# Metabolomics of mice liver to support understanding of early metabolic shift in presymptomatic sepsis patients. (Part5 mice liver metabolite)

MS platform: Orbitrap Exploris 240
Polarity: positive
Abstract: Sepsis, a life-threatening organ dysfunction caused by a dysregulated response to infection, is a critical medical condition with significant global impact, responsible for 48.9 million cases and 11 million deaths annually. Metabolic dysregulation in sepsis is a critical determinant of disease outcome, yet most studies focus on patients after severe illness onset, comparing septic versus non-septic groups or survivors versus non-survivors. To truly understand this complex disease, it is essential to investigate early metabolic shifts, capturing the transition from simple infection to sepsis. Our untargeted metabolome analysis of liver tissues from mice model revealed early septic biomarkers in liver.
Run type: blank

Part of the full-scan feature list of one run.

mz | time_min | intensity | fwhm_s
565.855 | 12.12 | 9.2e4 | 10
313.310 | 12.12 | 7.3e4 | 59
89.964 | 12.12 | 7.1e4 | 8
517.778 | 12.13 | 8.9e4 | 86
88.022 | 12.13 | 6.4e4 | 5
372.319 | 12.13 | 6.1e4 | 6
153.127 | 12.13 | 5.8e4 | 3
206.988 | 12.13 | 5.4e4 | 7
702.537 | 12.14 | 1.7e5 | 6
136.990 | 12.14 | 8.0e4 | 45
113.096 | 12.14 | 6.9e4 | 55
760.463 | 12.14 | 6.5e4 | 4
380.337 | 12.16 | 7.9e4 | 8
187.096 | 12.16 | 6.9e4 | 8
510.400 | 12.17 | 2.8e5 | 9
288.290 | 12.17 | 5.5e4 | 9
658.510 | 12.18 | 2.0e5 | 7
730.531 | 12.18 | 1.0e5 | 6
229.143 | 12.18 | 7.1e4 | 6
294.219 | 12.18 | 6.9e4 | 4
70.073 | 12.18 | 6.7e4 | 15
619.527 | 12.19 | 6.7e4 | 22
141.001 | 12.19 | 5.8e4 | 8
446.801 | 12.19 | 5.8e4 | 6
549.415 | 12.20 | 7.3e4 | 5
599.456 | 12.20 | 7.2e4 | 5
197.117 | 12.20 | 6.3e4 | 18
359.243 | 12.20 | 5.8e4 | 7
121.954 | 12.20 | 5.7e4 | 5
99.080 | 12.21 | 8.6e4 | 78
495.224 | 12.21 | 8.0e4 | 34
659.514 | 12.21 | 7.0e4 | 3
361.222 | 12.21 | 6.7e4 | 6
257.248 | 12.21 | 6.1e4 | 5
466.374 | 12.22 | 2.1e5 | 9
344.316 | 12.22 | 1.6e5 | 6
190.988 | 12.22 | 8.3e4 | 17
103.050 | 12.22 | 7.7e4 | 32
518.813 | 12.22 | 5.9e4 | 21
267.230 | 12.23 | 1.1e5 | 14
481.890 | 12.23 | 8.9e4 | 15
538.539 | 12.23 | 6.6e4 | 11
489.314 | 12.23 | 6.3e4 | 5
106.086 | 12.23 | 6.1e4 | 9
614.484 | 12.24 | 2.2e5 | 8
296.899 | 12.24 | 8.2e4 | 46
111.080 | 12.24 | 7.8e4 | 16
521.772 | 12.24 | 6.9e4 | 14
297.279 | 12.25 | 1.8e5 | 7
474.415 | 12.25 | 1.0e5 | 34
249.206 | 12.25 | 8.2e4 | 100
218.211 | 12.25 | 6.2e4 | 7
686.504 | 12.27 | 1.2e5 | 9
337.272 | 12.27 | 1.1e5 | 117
153.127 | 12.27 | 8.4e4 | 14
150.112 | 12.27 | 7.5e4 | 20
587.868 | 12.27 | 7.4e4 | 17
579.362 | 12.27 | 6.3e4 | 11
282.204 | 12.27 | 5.6e4 | 6
75.100 | 12.27 | 5.2e4 | 5
199.133 | 12.28 | 5.9e4 | 7
331.889 | 12.28 | 5.5e4 | 3
380.301 | 12.28 | 5.0e4 | 7
570.458 | 12.29 | 2.6e5 | 8
87.086 | 12.29 | 8.8e4 | 8
631.392 | 12.29 | 6.9e4 | 14
716.437 | 12.29 | 6.5e4 | 11
233.175 | 12.29 | 6.3e4 | 5
643.482 | 12.30 | 7.7e4 | 4
287.258 | 12.30 | 6.8e4 | 11
495.345 | 12.30 | 6.1e4 | 14
121.954 | 12.30 | 5.2e4 | 8
97.101 | 12.31 | 8.0e4 | 16
297.242 | 12.31 | 6.7e4 | 9
632.277 | 12.31 | 6.7e4 | 5
73.969 | 12.31 | 5.9e4 | 8
326.147 | 12.31 | 5.8e4 | 9
526.431 | 12.32 | 2.8e5 | 8
313.178 | 12.32 | 6.6e4 | 3
246.178 | 12.32 | 6.2e4 | 17
196.126 | 12.32 | 6.0e4 | 7
180.102 | 12.32 | 5.2e4 | 6
245.051 | 12.32 | 5.0e4 | 7
265.253 | 12.32 | 5.0e4 | 5
127.075 | 12.33 | 6.8e4 | 16
503.799 | 12.33 | 6.8e4 | 3
131.070 | 12.33 | 6.7e4 | 12
402.358 | 12.33 | 5.9e4 | 9
479.371 | 12.34 | 3.3e5 | 33
309.240 | 12.34 | 9.7e4 | 26
469.295 | 12.34 | 6.6e4 | 4
267.268 | 12.34 | 6.6e4 | 15
70.073 | 12.34 | 6.5e4 | 5
503.887 | 12.35 | 1.2e5 | 24
163.075 | 12.35 | 8.0e4 | 41
210.110 | 12.35 | 6.8e4 | 5
469.329 | 12.35 | 6.2e4 | 11
482.405 | 12.36 | 3.2e5 | 7
422.348 | 12.36 | 1.0e5 | 15
808.578 | 12.36 | 9.0e4 | 11
282.204 | 12.36 | 6.5e4 | 8
197.117 | 12.38 | 6.6e4 | 14
598.452 | 12.39 | 2.6e5 | 8
127.112 | 12.39 | 1.0e5 | 73
193.122 | 12.39 | 9.0e4 | 98
521.829 | 12.39 | 8.2e4 | 8
243.195 | 12.39 | 8.1e4 | 52
470.812 | 12.39 | 5.8e4 | 11
504.389 | 12.40 | 9.4e4 | 16
98.079 | 12.40 | 7.8e4 | 65
385.379 | 12.41 | 1.9e5 | 7
306.300 | 12.41 | 1.0e5 | 8
175.036 | 12.41 | 6.8e4 | 9
279.232 | 12.41 | 6.8e4 | 11
331.889 | 12.41 | 6.8e4 | 12
532.710 | 12.41 | 6.5e4 | 12
431.777 | 12.41 | 6.3e4 | 7
289.274 | 12.42 | 3.1e5 | 11
438.379 | 12.42 | 2.7e5 | 8
439.378 | 12.42 | 2.2e5 | 29
535.335 | 12.42 | 9.4e4 | 37
253.180 | 12.42 | 8.1e4 | 89
287.269 | 12.42 | 7.7e4 | 14
564.359 | 12.42 | 7.7e4 | 16
369.384 | 12.42 | 6.4e4 | 5
556.441 | 12.42 | 6.2e4 | 3
538.539 | 12.42 | 6.2e4 | 10
471.796 | 12.42 | 6.1e4 | 16
600.697 | 12.42 | 6.0e4 | 8
380.337 | 12.42 | 5.9e4 | 11
168.102 | 12.42 | 5.8e4 | 7
549.507 | 12.42 | 5.6e4 | 4
225.185 | 12.42 | 5.3e4 | 3
554.428 | 12.43 | 2.3e5 | 7
394.353 | 12.43 | 1.9e5 | 8
427.303 | 12.43 | 1.8e5 | 6
119.086 | 12.43 | 6.9e4 | 21
193.159 | 12.43 | 6.9e4 | 5
88.087 | 12.43 | 6.4e4 | 5
565.855 | 12.43 | 6.0e4 | 16
377.326 | 12.44 | 1.4e5 | 7
206.988 | 12.44 | 7.2e4 | 10
135.102 | 12.44 | 6.6e4 | 9
491.309 | 12.45 | 7.8e4 | 12
387.310 | 12.45 | 7.6e4 | 3
477.301 | 12.45 | 7.6e4 | 30
207.159 | 12.45 | 7.0e4 | 10
304.905 | 12.45 | 6.2e4 | 5
239.126 | 12.45 | 5.8e4 | 3
111.044 | 12.45 | 5.6e4 | 5
350.326 | 12.46 | 1.8e5 | 10
137.096 | 12.46 | 8.2e4 | 43
555.430 | 12.46 | 7.9e4 | 7
190.988 | 12.46 | 6.8e4 | 8
154.123 | 12.46 | 5.8e4 | 6
305.247 | 12.47 | 8.1e4 | 5
88.022 | 12.47 | 7.7e4 | 16
320.920 | 12.47 | 6.6e4 | 5
143.107 | 12.47 | 6.5e4 | 11
150.112 | 12.47 | 5.3e4 | 3
348.274 | 12.48 | 2.5e5 | 5
144.983 | 12.48 | 8.3e4 | 28
152.969 | 12.48 | 6.9e4 | 39
195.100 | 12.48 | 6.6e4 | 4
177.956 | 12.48 | 6.5e4 | 12
233.175 | 12.48 | 6.2e4 | 24
144.102 | 12.48 | 5.3e4 | 9
189.112 | 12.50 | 8.8e4 | 126
481.890 | 12.50 | 6.2e4 | 10
136.990 | 12.51 | 7.1e4 | 9
309.937 | 12.51 | 5.1e4 | 5
152.107 | 12.51 | 5.0e4 | 5
510.400 | 12.52 | 2.1e5 | 8
573.358 | 12.52 | 7.1e4 | 10
267.268 | 12.52 | 5.9e4 | 8
135.080 | 12.52 | 5.6e4 | 5
135.969 | 12.52 | 5.6e4 | 9
760.580 | 12.53 | 1.2e5 | 12
469.296 | 12.53 | 7.8e4 | 4
624.236 | 12.53 | 6.7e4 | 19
244.227 | 12.53 | 6.6e4 | 35
297.082 | 12.54 | 9.0e4 | 4
141.001 | 12.54 | 6.4e4 | 9
67.054 | 12.54 | 6.3e4 | 8
133.962 | 12.54 | 6.3e4 | 5
148.097 | 12.54 | 6.0e4 | 9
551.344 | 12.55 | 7.6e4 | 5
440.869 | 12.55 | 6.9e4 | 10
632.277 | 12.55 | 5.6e4 | 9
93.070 | 12.55 | 4.8e4 | 4
237.185 | 12.56 | 8.0e4 | 38
600.697 | 12.56 | 7.4e4 | 7
521.829 | 12.56 | 7.4e4 | 9
546.488 | 12.56 | 7.0e4 | 28
183.174 | 12.56 | 6.5e4 | 23
343.296 | 12.56 | 5.7e4 | 18
237.221 | 12.56 | 5.6e4 | 10
241.142 | 12.56 | 5.4e4 | 5
129.048 | 12.56 | 5.0e4 | 5
347.125 | 12.57 | 6.8e4 | 11
184.133 | 12.57 | 6.1e4 | 9
125.107 | 12.57 | 5.4e4 | 7
123.055 | 12.57 | 5.2e4 | 8
142.086 | 12.57 | 5.1e4 | 9
196.126 | 12.57 | 5.1e4 | 6
200.165 | 12.58 | 7.7e4 | 7
471.796 | 12.58 | 7.2e4 | 4
121.954 | 12.58 | 7.1e4 | 6
614.484 | 12.58 | 6.2e4 | 11
154.123 | 12.58 | 6.2e4 | 7
549.507 | 12.58 | 5.6e4 | 7
319.284 | 12.59 | 8.8e4 | 30
691.350 | 12.59 | 7.1e4 | 11
472.780 | 12.59 | 7.0e4 | 41
97.101 | 12.59 | 6.3e4 | 4
155.047 | 12.59 | 6.2e4 | 3
257.248 | 12.59 | 5.9e4 | 18
88.087 | 12.59 | 5.1e4 | 5
466.374 | 12.61 | 1.4e5 | 7
206.988 | 12.61 | 7.1e4 | 22
246.178 | 12.61 | 6.3e4 | 8
716.552 | 12.62 | 1.5e5 | 9
190.988 | 12.62 | 9.1e4 | 24
285.298 | 12.62 | 8.7e4 | 65
199.133 | 12.62 | 7.3e4 | 22
361.222 | 12.62 | 6.2e4 | 26
152.969 | 12.62 | 6.0e4 | 6
142.123 | 12.62 | 5.9e4 | 6
210.110 | 12.62 | 5.7e4 | 8
168.102 | 12.63 | 5.7e4 | 3
327.078 | 12.64 | 9.4e4 | 81
73.969 | 12.64 | 6.4e4 | 11
215.126 | 12.64 | 6.3e4 | 16
513.417 | 12.64 | 6.3e4 | 9
139.112 | 12.65 | 8.3e4 | 45
230.890 | 12.65 | 6.1e4 | 18
489.314 | 12.65 | 5.9e4 | 4
337.932 | 12.65 | 5.8e4 | 18
131.070 | 12.66 | 7.4e4 | 12
422.348 | 12.66 | 7.0e4 | 6
469.295 | 12.66 | 5.7e4 | 5
672.526 | 12.67 | 2.4e5 | 10
331.889 | 12.67 | 6.8e4 | 5
318.264 | 12.67 | 5.4e4 | 8
557.348 | 12.68 | 9.2e4 | 17
99.044 | 12.68 | 9.2e4 | 154
491.309 | 12.68 | 8.3e4 | 11
114.066 | 12.68 | 7.7e4 | 20
380.337 | 12.68 | 7.5e4 | 26
193.159 | 12.68 | 7.4e4 | 6
422.311 | 12.68 | 6.5e4 | 8
239.127 | 12.68 | 6.2e4 | 9
175.036 | 12.68 | 6.2e4 | 14
684.296 | 12.68 | 6.1e4 | 7
158.118 | 12.68 | 5.0e4 | 17
267.268 | 12.68 | 4.9e4 | 3
139.075 | 12.69 | 7.7e4 | 51
127.075 | 12.69 | 7.2e4 | 28
85.101 | 12.69 | 6.2e4 | 20
133.960 | 12.69 | 5.8e4 | 7
239.200 | 12.69 | 5.2e4 | 7
207.174 | 12.70 | 6.5e4 | 12
185.154 | 12.70 | 5.8e4 | 9
308.279 | 12.70 | 5.5e4 | 5
143.070 | 12.71 | 8.3e4 | 60
141.001 | 12.71 | 7.1e4 | 14
187.096 | 12.71 | 6.3e4 | 8
196.126 | 12.71 | 5.5e4 | 7
628.499 | 12.73 | 3.2e5 | 12
174.962 | 12.73 | 7.1e4 | 18
631.393 | 12.73 | 7.0e4 | 20
469.329 | 12.73 | 6.6e4 | 3
402.358 | 12.73 | 5.0e4 | 5
632.277 | 12.73 | 5.0e4 | 9
87.084 | 12.74 | 1.9e5 | 9
503.799 | 12.74 | 9.8e4 | 26
89.071 | 12.74 | 9.2e4 | 66
135.102 | 12.74 | 5.6e4 | 14
70.065 | 12.75 | 7.3e4 | 22
347.125 | 12.75 | 6.9e4 | 8
609.881 | 12.75 | 6.1e4 | 4
716.437 | 12.75 | 5.7e4 | 8
136.990 | 12.76 | 8.0e4 | 16
587.868 | 12.76 | 7.8e4 | 16
267.268 | 12.76 | 7.0e4 | 14
143.107 | 12.76 | 5.3e4 | 6
584.473 | 12.77 | 3.9e5 | 13
246.862 | 12.77 | 7.6e4 | 49
88.022 | 12.77 | 6.9e4 | 15
225.185 | 12.77 | 6.6e4 | 27
315.253 | 12.77 | 6.3e4 | 14
380.300 | 12.77 | 5.9e4 | 5
365.303 | 12.77 | 5.8e4 | 13
103.075 | 12.78 | 8.1e4 | 14
213.185 | 12.78 | 6.8e4 | 14
625.588 | 12.79 | 8.2e4 | 9
272.258 | 12.79 | 8.0e4 | 38
297.242 | 12.79 | 7.4e4 | 29
220.935 | 12.79 | 6.4e4 | 16
467.301 | 12.79 | 6.1e4 | 6
481.890 | 12.79 | 5.9e4 | 14
336.311 | 12.79 | 5.2e4 | 5
521.829 | 12.80 | 8.0e4 | 9
543.842 | 12.80 | 7.0e4 | 34
197.117 | 12.80 | 6.4e4 | 14
154.123 | 12.80 | 6.0e4 | 5
471.796 | 12.80 | 5.7e4 | 9
121.954 | 12.80 | 5.7e4 | 3
285.221 | 12.81 | 1.2e5 | 6
318.264 | 12.81 | 5.5e4 | 5
477.301 | 12.82 | 9.6e4 | 9
495.224 | 12.82 | 8.5e4 | 24
369.384 | 12.82 | 6.4e4 | 7
691.351 | 12.82 | 6.3e4 | 4
355.287 | 12.82 | 5.9e4 | 10
153.127 | 12.82 | 5.8e4 | 12
197.154 | 12.83 | 7.9e4 | 80
285.206 | 12.83 | 5.8e4 | 6
469.329 | 12.83 | 5.2e4 | 6
315.134 | 12.85 | 7.5e4 | 34
532.710 | 12.85 | 5.4e4 | 4
445.120 | 12.86 | 8.6e4 | 4
555.354 | 12.86 | 6.7e4 | 5
291.195 | 12.86 | 6.2e4 | 24
469.295 | 12.88 | 7.3e4 | 12
619.527 | 12.88 | 6.5e4 | 14
716.552 | 12.89 | 7.2e4 | 3
684.297 | 12.89 | 6.3e4 | 7
601.374 | 12.89 | 6.3e4 | 5
422.311 | 12.89 | 6.1e4 | 12
278.246 | 12.89 | 5.6e4 | 15
313.178 | 12.89 | 5.6e4 | 7
806.569 | 12.90 | 3.6e5 | 87
631.393 | 12.90 | 8.3e4 | 15
187.133 | 12.90 | 8.0e4 | 14
632.277 | 12.90 | 7.7e4 | 9
528.767 | 12.90 | 7.7e4 | 9
565.855 | 12.90 | 7.0e4 | 13
67.054 | 12.90 | 6.2e4 | 13
397.272 | 12.90 | 6.0e4 | 17
229.143 | 12.90 | 5.6e4 | 4
808.578 | 12.91 | 1.3e5 | 52
213.160 | 12.91 | 8.9e4 | 111
152.969 | 12.91 | 6.5e4 | 32
313.310 | 12.91 | 6.4e4 | 10
319.284 | 12.91 | 5.0e4 | 9
452.395 | 12.92 | 3.5e5 | 12
304.261 | 12.92 | 3.0e5 | 5
288.290 | 12.92 | 5.5e4 | 11
265.253 | 12.93 | 6.2e4 | 6
672.526 | 12.94 | 1.2e5 | 8
415.211 | 12.94 | 8.0e4 | 37
380.301 | 12.94 | 6.0e4 | 6
408.368 | 12.96 | 1.7e5 | 14
125.032 | 12.96 | 8.4e4 | 26
579.361 | 12.96 | 7.5e4 | 16
244.227 | 12.96 | 7.2e4 | 9
315.253 | 12.96 | 6.1e4 | 7
106.086 | 12.96 | 6.0e4 | 14
195.101 | 12.96 | 5.4e4 | 3
512.795 | 12.97 | 9.2e4 | 94
557.348 | 12.97 | 9.0e4 | 12
326.147 | 12.97 | 7.2e4 | 32
832.584 | 12.97 | 6.7e4 | 6
181.987 | 12.97 | 6.5e4 | 11
300.290 | 12.97 | 6.2e4 | 9
807.573 | 12.98 | 2.1e5 | 87
244.191 | 12.98 | 8.4e4 | 103
213.185 | 12.98 | 6.8e4 | 13
521.829 | 12.98 | 6.7e4 | 6
158.118 | 12.98 | 6.6e4 | 4
538.539 | 12.98 | 5.5e4 | 5
629.504 | 12.99 | 7.6e4 | 3
573.358 | 12.99 | 7.3e4 | 12
215.126 | 12.99 | 7.0e4 | 42
183.174 | 12.99 | 6.7e4 | 7
297.242 | 12.99 | 6.6e4 | 13
402.358 | 12.99 | 6.0e4 | 11
239.237 | 13.00 | 1.4e5 | 7
331.889 | 13.00 | 7.9e4 | 6
119.086 | 13.00 | 7.0e4 | 34
141.001 | 13.00 | 5.6e4 | 5
109.065 | 13.01 | 7.0e4 | 14
683.544 | 13.01 | 6.7e4 | 3
97.101 | 13.01 | 6.3e4 | 26
133.959 | 13.01 | 5.8e4 | 7
374.307 | 13.02 | 1.2e5 | 7
148.097 | 13.02 | 8.2e4 | 16
150.112 | 13.02 | 6.7e4 | 28
320.920 | 13.02 | 5.5e4 | 5
282.204 | 13.02 | 5.3e4 | 13
491.309 | 13.03 | 7.7e4 | 32
121.954 | 13.03 | 5.5e4 | 10
278.246 | 13.03 | 5.1e4 | 6
362.327 | 13.04 | 1.5e5 | 8
477.301 | 13.04 | 8.6e4 | 23
142.123 | 13.04 | 6.1e4 | 6
210.110 | 13.04 | 5.4e4 | 5
645.400 | 13.04 | 5.2e4 | 4
584.473 | 13.05 | 2.4e5 | 7
